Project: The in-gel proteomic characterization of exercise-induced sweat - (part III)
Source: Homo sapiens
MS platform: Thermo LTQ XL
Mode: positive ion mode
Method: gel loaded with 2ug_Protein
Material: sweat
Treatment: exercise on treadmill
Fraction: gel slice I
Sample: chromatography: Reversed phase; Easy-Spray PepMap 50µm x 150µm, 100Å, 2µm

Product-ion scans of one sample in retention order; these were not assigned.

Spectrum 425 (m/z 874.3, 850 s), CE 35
(738.0, 0.144)
(759.8, 0.489)
(779.8, 0.141)
(843.5, 0.294)
(853.1, 0.323)
(854.6, 0.336)
(855.3, 0.553)
(856.0, 0.248)
(856.8, 0.240)
(857.8, 1.000)

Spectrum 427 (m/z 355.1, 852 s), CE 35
(267.0, 1.000)
(284.9, 0.176)

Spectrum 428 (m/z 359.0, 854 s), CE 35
(268.1, 0.068)
(269.1, 0.137)
(270.0, 0.217)
(271.0, 0.096)
(327.0, 0.074)
(329.7, 0.055)
(337.8, 0.082)
(341.0, 1.000)
(350.7, 0.100)
(358.9, 0.062)

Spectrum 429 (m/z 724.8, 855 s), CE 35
(430.9, 0.431)
(588.3, 0.308)
(589.0, 0.445)
(609.9, 0.840)
(611.0, 1.000)
(630.9, 0.306)
(704.8, 0.211)
(706.0, 0.288)
(706.9, 0.706)
(710.0, 0.284)

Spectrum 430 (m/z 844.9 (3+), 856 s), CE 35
(709.0, 0.268)
(730.9, 0.476)
(797.7, 0.313)
(820.0, 0.390)
(823.3, 0.427)
(824.0, 0.278)
(825.1, 0.265)
(826.9, 0.530)
(827.8, 0.800)
(829.0, 1.000)

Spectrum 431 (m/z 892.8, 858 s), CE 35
(755.8, 0.442)
(756.9, 0.691)
(778.0, 0.597)
(778.9, 0.574)
(812.6, 0.405)
(871.2, 0.434)
(872.0, 0.727)
(873.7, 1.000)
(875.2, 0.938)
(877.3, 0.440)

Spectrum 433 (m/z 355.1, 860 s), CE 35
(267.0, 1.000)
(284.9, 0.158)
(339.1, 0.048)

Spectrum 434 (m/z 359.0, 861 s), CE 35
(269.0, 0.174)
(270.0, 0.256)
(271.1, 0.073)
(287.3, 0.057)
(327.0, 0.103)
(329.6, 0.081)
(337.7, 0.111)
(341.0, 1.000)
(350.6, 0.129)
(359.0, 0.070)

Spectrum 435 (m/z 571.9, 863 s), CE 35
(345.1, 0.093)
(437.1, 0.184)
(458.0, 0.175)
(459.0, 1.000)
(479.1, 0.335)
(515.4, 0.260)
(553.4, 0.091)
(554.3, 0.303)
(555.0, 0.520)
(563.5, 0.107)

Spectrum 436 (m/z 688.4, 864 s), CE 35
(386.2, 0.386)
(403.4, 0.700)
(414.2, 0.788)
(560.4, 0.748)
(573.8, 0.545)
(653.5, 0.370)
(670.0, 1.000)
(670.6, 0.884)
(676.5, 0.424)
(677.4, 0.373)

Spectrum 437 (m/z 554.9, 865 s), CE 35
(439.6, 0.167)
(440.9, 0.449)
(460.8, 1.000)
(535.7, 0.370)
(536.4, 0.549)
(537.1, 0.978)
(544.6, 0.212)
(545.5, 0.571)
(546.4, 0.191)
(554.9, 0.127)

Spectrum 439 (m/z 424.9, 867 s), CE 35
(158.9, 1.000)
(310.3, 0.043)
(311.0, 0.081)
(330.3, 0.050)
(331.0, 0.262)
(406.0, 0.114)
(407.0, 0.272)
(407.9, 0.057)
(425.0, 0.048)

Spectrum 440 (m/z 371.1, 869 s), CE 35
(340.8, 0.079)
(352.8, 0.160)
(354.5, 0.110)
(355.2, 1.000)
(360.9, 0.110)
(362.1, 0.145)
(362.8, 0.045)

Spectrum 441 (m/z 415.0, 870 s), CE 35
(300.9, 0.150)
(327.0, 1.000)
(344.9, 0.122)
(397.0, 0.106)
(399.1, 0.046)

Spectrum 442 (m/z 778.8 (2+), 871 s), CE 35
(664.0, 0.504)
(664.9, 0.646)
(752.5, 0.864)
(756.3, 0.360)
(757.0, 0.412)
(757.8, 0.814)
(759.8, 1.000)
(760.7, 0.896)
(761.5, 0.278)
(767.1, 0.458)

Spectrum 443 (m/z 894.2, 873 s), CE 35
(779.8, 0.297)
(865.5, 0.283)
(867.7, 0.281)
(869.4, 0.519)
(870.7, 0.383)
(871.4, 0.282)
(873.4, 0.785)
(875.6, 0.532)
(876.9, 0.631)
(878.1, 1.000)

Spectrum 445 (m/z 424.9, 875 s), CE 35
(159.0, 1.000)
(311.0, 0.138)
(331.0, 0.284)
(348.8, 0.060)
(403.0, 0.047)
(406.2, 0.231)
(407.1, 0.181)
(415.4, 0.111)

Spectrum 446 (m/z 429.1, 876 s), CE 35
(293.1, 0.084)
(315.0, 0.051)
(319.0, 0.057)
(341.1, 1.000)
(358.5, 0.131)
(410.9, 0.091)

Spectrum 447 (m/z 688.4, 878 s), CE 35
(368.2, 0.251)
(386.4, 0.232)
(396.2, 0.207)
(403.4, 0.592)
(414.2, 0.565)
(542.4, 0.224)
(560.5, 0.429)
(573.9, 0.223)
(653.3, 0.216)
(670.4, 1.000)

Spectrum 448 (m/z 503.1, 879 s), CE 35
(221.1, 0.061)
(281.1, 1.000)
(341.1, 0.123)
(408.9, 0.058)
(415.1, 0.207)
(484.3, 0.061)
(485.0, 0.241)
(493.0, 0.066)
(494.1, 0.159)
(502.8, 0.051)

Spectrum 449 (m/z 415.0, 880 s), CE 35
(301.1, 0.112)
(326.9, 1.000)
(344.7, 0.127)
(397.0, 0.103)
(399.2, 0.043)

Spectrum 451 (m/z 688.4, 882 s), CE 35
(275.2, 0.263)
(368.3, 0.333)
(386.3, 0.365)
(403.3, 0.805)
(414.2, 0.775)
(542.4, 0.316)
(560.4, 0.773)
(573.9, 0.341)
(669.9, 0.456)
(670.6, 1.000)

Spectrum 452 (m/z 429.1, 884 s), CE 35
(293.1, 0.101)
(315.1, 0.051)
(319.0, 0.059)
(341.0, 1.000)
(358.7, 0.107)
(410.9, 0.075)

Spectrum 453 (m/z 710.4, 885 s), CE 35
(297.2, 0.064)
(425.4, 0.170)
(454.3, 0.490)
(564.4, 0.409)
(582.4, 1.000)
(595.8, 0.050)
(691.7, 0.127)
(692.5, 0.334)
(697.2, 0.053)

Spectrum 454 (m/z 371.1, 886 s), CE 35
(282.1, 0.053)
(340.9, 0.061)
(352.8, 0.159)
(355.1, 1.000)
(361.0, 0.060)
(362.1, 0.160)

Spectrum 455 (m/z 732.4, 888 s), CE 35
(447.4, 0.059)
(527.4, 0.077)
(586.3, 0.071)
(604.5, 0.068)
(618.0, 0.063)
(712.5, 0.114)
(713.8, 0.111)
(714.5, 1.000)
(717.4, 0.051)
(719.6, 0.048)

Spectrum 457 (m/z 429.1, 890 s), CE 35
(293.1, 0.124)
(315.0, 0.046)
(319.0, 0.054)
(341.0, 1.000)
(358.6, 0.129)
(410.9, 0.091)

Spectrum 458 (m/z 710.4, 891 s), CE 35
(279.2, 0.047)
(297.2, 0.095)
(425.4, 0.202)
(454.3, 0.557)
(564.4, 0.411)
(573.9, 0.045)
(582.4, 1.000)
(595.9, 0.055)
(691.8, 0.079)
(692.5, 0.344)

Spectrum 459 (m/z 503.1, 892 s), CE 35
(221.1, 0.090)
(281.1, 1.000)
(341.0, 0.136)
(409.1, 0.076)
(415.1, 0.293)
(484.7, 0.270)
(485.4, 0.084)
(486.1, 0.060)
(493.5, 0.108)
(494.6, 0.068)

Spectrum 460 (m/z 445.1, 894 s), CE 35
(309.0, 0.177)
(331.1, 0.104)
(341.0, 0.205)
(351.0, 0.135)
(387.8, 0.113)
(426.9, 0.751)
(427.8, 0.100)
(429.2, 1.000)
(435.7, 0.223)
(436.5, 0.086)

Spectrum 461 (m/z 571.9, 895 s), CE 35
(437.1, 0.099)
(458.1, 0.175)
(459.1, 1.000)
(479.0, 0.305)
(515.2, 0.153)
(529.1, 0.072)
(553.9, 0.138)
(555.0, 0.502)
(556.1, 0.096)
(563.8, 0.176)

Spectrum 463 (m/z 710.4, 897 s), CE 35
(279.3, 0.053)
(297.2, 0.075)
(425.4, 0.145)
(454.3, 0.515)
(564.4, 0.420)
(582.4, 1.000)
(595.9, 0.054)
(691.9, 0.067)
(692.6, 0.314)

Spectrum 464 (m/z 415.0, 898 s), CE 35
(301.0, 0.110)
(327.0, 1.000)
(344.9, 0.113)
(396.9, 0.089)

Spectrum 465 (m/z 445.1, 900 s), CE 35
(309.2, 0.086)
(331.0, 0.172)
(341.0, 0.235)
(351.0, 0.149)
(387.3, 0.174)
(426.9, 0.704)
(427.9, 0.116)
(429.2, 1.000)
(435.6, 0.190)
(436.3, 0.077)

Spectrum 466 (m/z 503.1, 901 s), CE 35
(221.1, 0.076)
(281.1, 1.000)
(298.8, 0.080)
(341.1, 0.135)
(415.1, 0.326)
(480.7, 0.075)
(484.3, 0.088)
(485.1, 0.219)
(493.4, 0.121)
(494.1, 0.108)

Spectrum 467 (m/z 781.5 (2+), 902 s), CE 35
(645.7, 0.253)
(667.8, 0.504)
(743.1, 0.153)
(761.9, 0.375)
(763.6, 0.725)
(764.6, 1.000)
(765.9, 0.332)
(767.2, 0.248)
(767.9, 0.159)
(769.7, 0.282)

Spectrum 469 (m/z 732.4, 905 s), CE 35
(447.4, 0.047)
(527.3, 0.064)
(586.4, 0.076)
(604.4, 0.069)
(617.8, 0.054)
(712.5, 0.112)
(714.4, 1.000)

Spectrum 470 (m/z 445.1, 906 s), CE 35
(309.1, 0.074)
(331.0, 0.154)
(341.2, 0.248)
(387.2, 0.165)
(426.9, 0.854)
(428.2, 0.144)
(429.0, 1.000)
(435.3, 0.076)
(435.9, 0.202)
(444.8, 0.066)

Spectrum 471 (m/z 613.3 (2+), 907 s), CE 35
(499.0, 0.394)
(518.8, 0.398)
(520.0, 0.213)
(591.6, 0.408)
(595.2, 0.761)
(596.2, 0.248)
(601.7, 0.244)
(603.3, 0.394)
(604.1, 1.000)
(604.9, 0.216)

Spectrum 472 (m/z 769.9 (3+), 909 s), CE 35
(655.8, 0.433)
(725.0, 0.231)
(742.0, 0.220)
(748.0, 0.313)
(749.0, 0.672)
(751.0, 0.815)
(751.8, 1.000)
(752.6, 0.567)
(754.2, 0.694)
(757.5, 0.458)

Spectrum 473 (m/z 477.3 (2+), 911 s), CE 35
(275.2, 0.319)
(363.1, 0.147)
(383.0, 0.277)
(457.1, 0.243)
(459.0, 1.000)
(460.1, 0.413)
(467.7, 0.243)
(468.6, 0.843)
(679.5, 0.878)
(680.5, 0.162)

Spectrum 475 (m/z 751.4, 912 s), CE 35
(623.5, 1.000)
(732.7, 0.058)
(733.6, 0.084)

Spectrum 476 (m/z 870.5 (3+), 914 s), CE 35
(755.9, 0.521)
(756.6, 0.422)
(842.8, 0.359)
(844.2, 0.484)
(846.1, 0.649)
(848.2, 0.404)
(849.6, 0.433)
(851.7, 0.486)
(852.7, 0.931)
(854.2, 1.000)

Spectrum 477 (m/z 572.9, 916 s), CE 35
(436.9, 0.135)
(445.4, 0.102)
(458.2, 0.221)
(459.1, 1.000)
(479.0, 0.282)
(515.3, 0.124)
(554.2, 0.232)
(554.9, 0.545)
(555.7, 0.121)
(563.9, 0.129)

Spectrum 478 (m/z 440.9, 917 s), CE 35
(158.9, 0.332)
(328.0, 0.228)
(347.9, 0.214)
(397.2, 0.297)
(398.1, 0.199)
(423.0, 0.822)
(424.0, 1.000)
(424.9, 0.370)
(432.4, 0.230)
(433.3, 0.301)

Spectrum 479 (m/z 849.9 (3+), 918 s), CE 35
(735.5, 1.000)
(751.3, 0.241)
(813.2, 0.192)
(819.3, 0.210)
(826.3, 0.455)
(827.1, 0.444)
(830.0, 0.855)
(831.3, 0.491)
(832.3, 0.265)
(833.9, 0.468)

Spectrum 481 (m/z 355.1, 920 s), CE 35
(267.0, 1.000)
(284.9, 0.176)

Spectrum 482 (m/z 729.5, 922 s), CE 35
(413.4, 0.103)
(431.4, 0.186)
(508.4, 0.094)
(526.4, 0.440)
(530.5, 0.232)
(565.5, 0.078)
(583.5, 0.233)
(601.5, 1.000)
(711.0, 0.209)
(711.6, 0.771)

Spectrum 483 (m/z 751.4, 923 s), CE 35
(623.5, 1.000)
(733.6, 0.070)

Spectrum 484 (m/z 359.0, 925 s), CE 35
(268.0, 0.074)
(269.0, 0.194)
(270.0, 0.281)
(271.1, 0.083)
(327.1, 0.097)
(329.5, 0.054)
(341.0, 1.000)
(342.3, 0.055)
(350.5, 0.067)
(359.1, 0.055)

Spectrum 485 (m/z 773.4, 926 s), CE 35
(418.3, 0.314)
(435.3, 0.268)
(474.3, 0.668)
(520.4, 0.986)
(574.3, 0.239)
(577.7, 0.322)
(605.5, 0.411)
(753.5, 0.544)
(754.6, 0.310)
(755.5, 1.000)

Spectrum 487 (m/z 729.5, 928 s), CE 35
(413.5, 0.091)
(431.4, 0.205)
(508.5, 0.099)
(526.4, 0.518)
(530.5, 0.214)
(565.5, 0.094)
(583.4, 0.286)
(601.5, 1.000)
(710.9, 0.185)
(711.7, 0.886)

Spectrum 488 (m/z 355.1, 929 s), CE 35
(267.0, 1.000)
(284.9, 0.167)
(339.1, 0.044)

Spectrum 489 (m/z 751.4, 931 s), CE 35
(623.5, 1.000)
(733.6, 0.060)

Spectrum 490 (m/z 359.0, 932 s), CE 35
(268.0, 0.087)
(269.1, 0.185)
(270.1, 0.263)
(271.2, 0.130)
(327.0, 0.100)
(329.4, 0.060)
(341.0, 1.000)
(342.1, 0.062)
(350.5, 0.121)
(358.9, 0.069)

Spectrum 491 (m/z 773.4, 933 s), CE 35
(418.4, 0.309)
(435.4, 0.224)
(474.4, 0.557)
(520.5, 1.000)
(574.4, 0.215)
(577.5, 0.270)
(605.4, 0.452)
(753.5, 0.392)
(754.8, 0.455)
(755.6, 0.938)

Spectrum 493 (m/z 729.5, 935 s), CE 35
(431.3, 0.224)
(508.3, 0.102)
(526.4, 0.496)
(530.4, 0.253)
(565.5, 0.091)
(583.4, 0.322)
(601.5, 1.000)
(710.8, 0.185)
(711.6, 0.912)
(712.5, 0.093)

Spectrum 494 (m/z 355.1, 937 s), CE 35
(267.0, 1.000)
(285.0, 0.161)
(339.1, 0.045)

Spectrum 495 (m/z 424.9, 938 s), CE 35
(159.0, 1.000)
(297.3, 0.131)
(310.2, 0.084)
(311.1, 0.183)
(331.0, 0.260)
(395.3, 0.121)
(406.2, 0.387)
(407.1, 0.451)
(415.7, 0.190)
(416.6, 0.080)

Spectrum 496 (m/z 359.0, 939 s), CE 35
(268.0, 0.068)
(269.1, 0.160)
(270.1, 0.224)
(271.1, 0.071)
(288.0, 0.063)
(327.0, 0.081)
(340.9, 1.000)
(342.1, 0.071)
(350.4, 0.148)
(358.8, 0.086)

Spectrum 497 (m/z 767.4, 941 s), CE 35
(411.2, 0.165)
(451.3, 0.080)
(468.3, 0.169)
(536.4, 0.225)
(581.5, 0.078)
(621.5, 0.085)
(639.3, 0.264)
(731.5, 0.069)
(748.8, 0.204)
(749.6, 1.000)

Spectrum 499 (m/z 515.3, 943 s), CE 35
(175.1, 0.404)
(242.1, 0.453)
(257.1, 0.671)
(341.3, 0.149)
(480.4, 0.468)
(481.4, 0.537)
(496.7, 0.211)
(497.4, 0.441)
(498.4, 1.000)
(505.6, 0.162)

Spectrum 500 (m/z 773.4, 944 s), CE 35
(417.4, 0.206)
(418.3, 0.271)
(435.3, 0.211)
(474.3, 0.644)
(520.4, 1.000)
(577.5, 0.325)
(605.4, 0.555)
(753.5, 0.392)
(754.6, 0.257)
(755.6, 0.893)

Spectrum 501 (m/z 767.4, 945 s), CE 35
(411.2, 0.149)
(451.3, 0.086)
(468.3, 0.205)
(536.5, 0.257)
(621.4, 0.073)
(639.5, 0.216)
(652.9, 0.067)
(732.6, 0.061)
(748.1, 0.077)
(749.5, 1.000)

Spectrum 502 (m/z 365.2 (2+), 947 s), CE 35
(129.1, 0.099)
(307.0, 0.069)
(347.0, 0.186)
(347.9, 0.069)
(355.4, 0.058)
(356.9, 1.000)
(431.4, 0.056)
(530.5, 0.175)
(601.5, 0.331)
(602.4, 0.070)

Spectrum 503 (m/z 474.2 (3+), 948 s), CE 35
(369.4, 0.119)
(430.1, 0.104)
(455.4, 0.257)
(456.3, 0.390)
(464.2, 0.114)
(464.9, 0.250)
(465.6, 0.124)
(503.9, 0.651)
(560.5, 0.148)
(618.0, 1.000)

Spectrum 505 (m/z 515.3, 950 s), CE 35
(175.2, 0.462)
(225.1, 0.116)
(242.3, 0.314)
(257.2, 0.587)
(274.3, 0.159)
(341.3, 0.188)
(480.4, 0.398)
(481.4, 0.581)
(497.5, 0.328)
(498.5, 1.000)

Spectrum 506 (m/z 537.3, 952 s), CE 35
(381.5, 0.189)
(477.3, 0.410)
(519.4, 1.000)
(520.5, 0.070)

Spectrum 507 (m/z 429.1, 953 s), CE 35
(293.0, 0.198)
(315.1, 0.068)
(319.0, 0.042)
(341.1, 1.000)
(358.6, 0.123)
(410.4, 0.065)
(411.2, 0.108)

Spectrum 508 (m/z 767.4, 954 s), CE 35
(411.3, 0.191)
(451.4, 0.086)
(468.3, 0.233)
(536.4, 0.307)
(621.4, 0.103)
(639.4, 0.304)
(653.4, 0.127)
(731.6, 0.082)
(748.8, 0.241)
(749.6, 1.000)

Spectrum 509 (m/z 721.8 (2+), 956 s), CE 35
(571.4, 0.845)
(572.0, 0.333)
(607.1, 0.563)
(620.1, 0.416)
(629.1, 0.948)
(658.0, 0.432)
(702.9, 0.271)
(703.9, 1.000)
(704.7, 0.361)
(713.0, 0.704)

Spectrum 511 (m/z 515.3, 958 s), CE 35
(175.2, 0.562)
(242.2, 0.535)
(257.1, 0.686)
(274.3, 0.186)
(341.3, 0.177)
(385.2, 0.154)
(480.3, 0.519)
(481.3, 0.693)
(497.6, 0.438)
(498.5, 1.000)

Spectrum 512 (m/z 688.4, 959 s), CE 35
(312.2, 0.217)
(368.3, 0.331)
(386.4, 0.334)
(403.3, 0.701)
(414.3, 0.616)
(542.4, 0.229)
(560.4, 0.679)
(653.5, 0.223)
(669.9, 0.237)
(670.5, 1.000)

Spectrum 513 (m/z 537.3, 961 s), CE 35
(381.3, 0.215)
(476.8, 0.070)
(477.5, 0.356)
(519.4, 1.000)
(520.3, 0.069)

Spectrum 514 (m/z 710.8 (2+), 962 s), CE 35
(425.3, 0.150)
(454.3, 0.399)
(560.4, 0.237)
(564.4, 0.352)
(582.4, 1.000)
(583.4, 0.146)
(618.1, 0.308)
(692.7, 0.319)
(821.6, 0.374)
(1006.7, 0.149)

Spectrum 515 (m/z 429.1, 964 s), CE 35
(293.0, 0.232)
(315.1, 0.074)
(319.0, 0.057)
(341.0, 1.000)
(358.6, 0.141)
(410.2, 0.057)
(411.1, 0.135)

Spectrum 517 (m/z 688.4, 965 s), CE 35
(275.3, 0.191)
(368.3, 0.305)
(386.3, 0.267)
(403.4, 0.657)
(414.2, 0.501)
(542.2, 0.206)
(560.4, 0.490)
(653.6, 0.200)
(669.7, 0.231)
(670.5, 1.000)

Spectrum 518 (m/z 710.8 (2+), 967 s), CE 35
(454.3, 0.432)
(560.6, 0.303)
(564.3, 0.305)
(582.4, 1.000)
(583.3, 0.132)
(618.0, 0.395)
(692.5, 0.366)
(693.6, 0.126)
(821.5, 0.411)
(1006.6, 0.162)

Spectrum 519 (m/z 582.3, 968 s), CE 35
(297.2, 0.052)
(454.3, 1.000)
(521.4, 0.085)
(522.4, 0.088)
(563.8, 0.081)
(564.6, 0.177)
(569.7, 0.040)
(572.7, 0.055)
(573.5, 0.052)

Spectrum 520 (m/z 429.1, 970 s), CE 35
(293.0, 0.221)
(315.1, 0.082)
(318.9, 0.061)
(341.0, 1.000)
(358.6, 0.118)
(410.2, 0.047)
(411.1, 0.128)
(419.6, 0.052)

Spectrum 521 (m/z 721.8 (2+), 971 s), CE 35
(571.6, 1.000)
(607.3, 0.487)
(628.9, 0.809)
(657.8, 0.690)
(703.0, 0.547)
(703.9, 0.774)
(704.6, 0.524)
(712.3, 0.338)
(713.1, 0.850)
(843.5, 0.316)

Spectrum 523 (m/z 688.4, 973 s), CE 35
(368.1, 0.326)
(386.4, 0.195)
(396.1, 0.208)
(403.3, 0.494)
(414.3, 0.415)
(524.4, 0.179)
(542.3, 0.175)
(560.4, 0.396)
(653.5, 0.177)
(670.4, 1.000)

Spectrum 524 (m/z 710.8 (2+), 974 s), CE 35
(454.3, 0.410)
(560.5, 0.309)
(564.4, 0.288)
(582.4, 1.000)
(583.4, 0.118)
(618.1, 0.418)
(692.6, 0.299)
(693.5, 0.127)
(821.5, 0.410)
(1006.6, 0.166)

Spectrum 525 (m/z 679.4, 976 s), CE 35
(226.1, 0.203)
(463.4, 0.109)
(497.4, 0.231)
(523.4, 0.081)
(551.4, 0.122)
(619.4, 0.160)
(645.4, 0.261)
(660.5, 0.134)
(661.5, 0.315)
(662.5, 1.000)

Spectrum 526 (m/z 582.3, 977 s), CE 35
(297.2, 0.044)
(383.3, 0.046)
(454.2, 1.000)
(521.3, 0.098)
(522.4, 0.105)
(564.4, 0.193)
(573.4, 0.042)

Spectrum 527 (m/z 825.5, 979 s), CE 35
(413.3, 0.369)
(512.3, 0.257)
(532.4, 0.226)
(550.4, 0.329)
(661.5, 0.246)
(679.4, 1.000)
(689.3, 0.182)
(697.5, 0.160)
(789.5, 0.248)
(807.7, 0.404)

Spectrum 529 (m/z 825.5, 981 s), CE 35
(413.4, 0.346)
(512.4, 0.269)
(532.4, 0.184)
(550.4, 0.308)
(661.4, 0.248)
(679.5, 1.000)
(689.3, 0.196)
(711.1, 0.140)
(789.4, 0.249)
(807.5, 0.458)

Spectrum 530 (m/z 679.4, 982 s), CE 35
(226.2, 0.232)
(463.5, 0.119)
(497.5, 0.281)
(523.5, 0.125)
(551.4, 0.117)
(619.4, 0.145)
(645.6, 0.164)
(660.6, 0.224)
(661.7, 0.405)
(662.5, 1.000)

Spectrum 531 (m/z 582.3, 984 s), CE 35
(297.2, 0.049)
(454.3, 1.000)
(521.3, 0.108)
(522.4, 0.090)
(563.6, 0.061)
(564.4, 0.143)

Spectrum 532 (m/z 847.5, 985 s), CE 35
(572.5, 0.184)
(675.5, 0.147)
(701.5, 0.075)
(719.5, 1.000)
(733.1, 0.067)
(803.6, 0.179)
(828.5, 0.065)
(829.6, 0.161)

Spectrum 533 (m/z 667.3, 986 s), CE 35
(552.8, 0.339)
(553.5, 1.000)
(602.5, 0.173)
(622.6, 0.216)
(623.5, 0.342)
(632.3, 0.206)
(648.1, 0.468)
(648.9, 0.317)
(649.5, 0.662)
(657.7, 0.214)

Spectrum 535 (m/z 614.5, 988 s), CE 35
(197.1, 0.101)
(242.2, 0.072)
(337.4, 0.237)
(355.4, 0.318)
(373.3, 0.240)
(440.4, 0.225)
(450.4, 0.258)
(468.4, 1.000)
(486.5, 0.510)
(596.5, 0.845)

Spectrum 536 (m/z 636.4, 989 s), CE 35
(395.4, 0.135)
(508.4, 1.000)
(618.5, 0.043)

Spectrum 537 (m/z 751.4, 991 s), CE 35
(623.4, 1.000)
(733.6, 0.054)

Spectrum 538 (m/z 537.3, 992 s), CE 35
(381.3, 0.219)
(476.8, 0.060)
(477.4, 0.392)
(519.4, 1.000)
(520.4, 0.043)

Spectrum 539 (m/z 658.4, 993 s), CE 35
(303.3, 0.106)
(304.3, 0.076)
(349.4, 0.127)
(416.3, 0.519)
(417.4, 0.106)
(462.4, 1.000)
(530.5, 0.097)
(614.5, 0.152)
(638.5, 0.233)
(640.5, 0.140)

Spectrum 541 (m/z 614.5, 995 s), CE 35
(197.2, 0.094)
(337.3, 0.213)
(338.3, 0.066)
(355.4, 0.327)
(373.3, 0.231)
(440.4, 0.195)
(450.4, 0.254)
(468.4, 1.000)
(486.4, 0.500)
(596.5, 0.853)

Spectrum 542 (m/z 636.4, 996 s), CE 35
(395.3, 0.139)
(508.5, 1.000)
(618.5, 0.054)

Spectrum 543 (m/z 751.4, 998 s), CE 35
(623.5, 1.000)
(733.6, 0.055)

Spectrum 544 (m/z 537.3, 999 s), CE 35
(381.3, 0.213)
(477.3, 0.479)
(519.4, 1.000)
(520.4, 0.041)

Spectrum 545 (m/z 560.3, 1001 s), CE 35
(275.2, 0.435)
(368.2, 0.149)
(386.2, 0.159)
(390.3, 0.178)
(414.3, 0.145)
(499.3, 1.000)
(500.3, 0.302)
(525.5, 0.163)
(541.8, 0.160)
(542.5, 0.308)

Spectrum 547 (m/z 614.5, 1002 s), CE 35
(197.2, 0.090)
(337.3, 0.212)
(355.3, 0.303)
(373.4, 0.223)
(440.4, 0.218)
(450.4, 0.229)
(468.4, 1.000)
(486.4, 0.493)
(596.0, 0.080)
(596.6, 0.714)

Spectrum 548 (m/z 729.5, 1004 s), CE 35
(413.3, 0.087)
(431.3, 0.180)
(508.5, 0.079)
(526.5, 0.470)
(530.4, 0.246)
(565.5, 0.080)
(583.5, 0.273)
(601.5, 1.000)
(711.5, 0.844)
(712.5, 0.088)

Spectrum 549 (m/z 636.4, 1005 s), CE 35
(395.3, 0.137)
(508.5, 1.000)
(618.5, 0.053)

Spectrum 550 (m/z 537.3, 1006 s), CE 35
(381.3, 0.228)
(477.4, 0.468)
(519.4, 1.000)

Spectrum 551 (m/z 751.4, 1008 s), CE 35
(623.4, 1.000)
(733.7, 0.053)

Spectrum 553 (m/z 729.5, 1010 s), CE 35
(299.1, 0.080)
(431.3, 0.210)
(508.5, 0.075)
(526.5, 0.488)
(530.4, 0.233)
(565.4, 0.100)
(583.4, 0.248)
(601.5, 1.000)
(711.5, 0.844)
(712.5, 0.087)

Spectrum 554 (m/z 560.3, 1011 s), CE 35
(275.2, 0.454)
(368.3, 0.137)
(386.3, 0.152)
(390.2, 0.157)
(414.2, 0.148)
(440.3, 0.148)
(499.4, 1.000)
(500.4, 0.346)
(525.4, 0.174)
(542.4, 0.364)

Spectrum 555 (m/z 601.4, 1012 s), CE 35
(299.1, 0.334)
(353.3, 0.247)
(370.2, 0.452)
(374.4, 0.224)
(398.4, 0.304)
(427.3, 0.251)
(431.4, 1.000)
(437.3, 0.235)
(566.5, 0.300)
(583.4, 0.700)

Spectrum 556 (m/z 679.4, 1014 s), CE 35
(226.1, 0.191)
(463.3, 0.124)
(487.4, 0.087)
(497.4, 0.291)
(523.5, 0.097)
(619.5, 0.136)
(645.4, 0.230)
(660.5, 0.201)
(661.5, 0.479)
(662.5, 1.000)

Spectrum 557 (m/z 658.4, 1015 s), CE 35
(303.3, 0.113)
(304.2, 0.085)
(349.4, 0.116)
(416.3, 0.514)
(417.3, 0.095)
(462.5, 1.000)
(530.5, 0.091)
(614.6, 0.175)
(638.5, 0.271)
(640.5, 0.182)

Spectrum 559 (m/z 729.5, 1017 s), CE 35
(413.4, 0.086)
(431.3, 0.189)
(498.5, 0.076)
(508.4, 0.077)
(526.4, 0.451)
(530.5, 0.230)
(565.5, 0.086)
(583.4, 0.293)
(601.5, 1.000)
(711.5, 0.885)

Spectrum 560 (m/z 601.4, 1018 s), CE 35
(299.1, 0.370)
(370.2, 0.477)
(374.3, 0.206)
(398.4, 0.292)
(410.1, 0.217)
(427.3, 0.276)
(431.3, 1.000)
(437.4, 0.273)
(566.4, 0.318)
(583.5, 0.631)

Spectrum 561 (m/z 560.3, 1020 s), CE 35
(275.2, 0.451)
(368.2, 0.145)
(386.3, 0.141)
(390.2, 0.148)
(414.1, 0.152)
(440.3, 0.152)
(499.3, 1.000)
(500.4, 0.311)
(525.3, 0.176)
(542.5, 0.324)

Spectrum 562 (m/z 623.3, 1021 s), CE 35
(495.3, 1.000)
(605.5, 0.047)

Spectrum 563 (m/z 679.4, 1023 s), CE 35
(226.1, 0.206)
(463.3, 0.124)
(497.4, 0.276)
(505.5, 0.082)
(523.5, 0.093)
(619.6, 0.121)
(645.4, 0.208)
(660.5, 0.210)
(661.5, 0.491)
(662.5, 1.000)

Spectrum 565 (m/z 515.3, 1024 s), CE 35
(175.1, 0.482)
(242.1, 0.428)
(257.2, 0.638)
(274.2, 0.187)
(341.2, 0.192)
(367.2, 0.128)
(480.4, 0.505)
(481.4, 0.619)
(497.3, 0.274)
(498.4, 1.000)

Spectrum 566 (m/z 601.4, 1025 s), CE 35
(204.2, 0.196)
(299.1, 0.312)
(353.2, 0.273)
(370.3, 0.436)
(398.2, 0.300)
(427.2, 0.280)
(431.4, 1.000)
(437.4, 0.257)
(566.5, 0.342)
(583.5, 0.611)
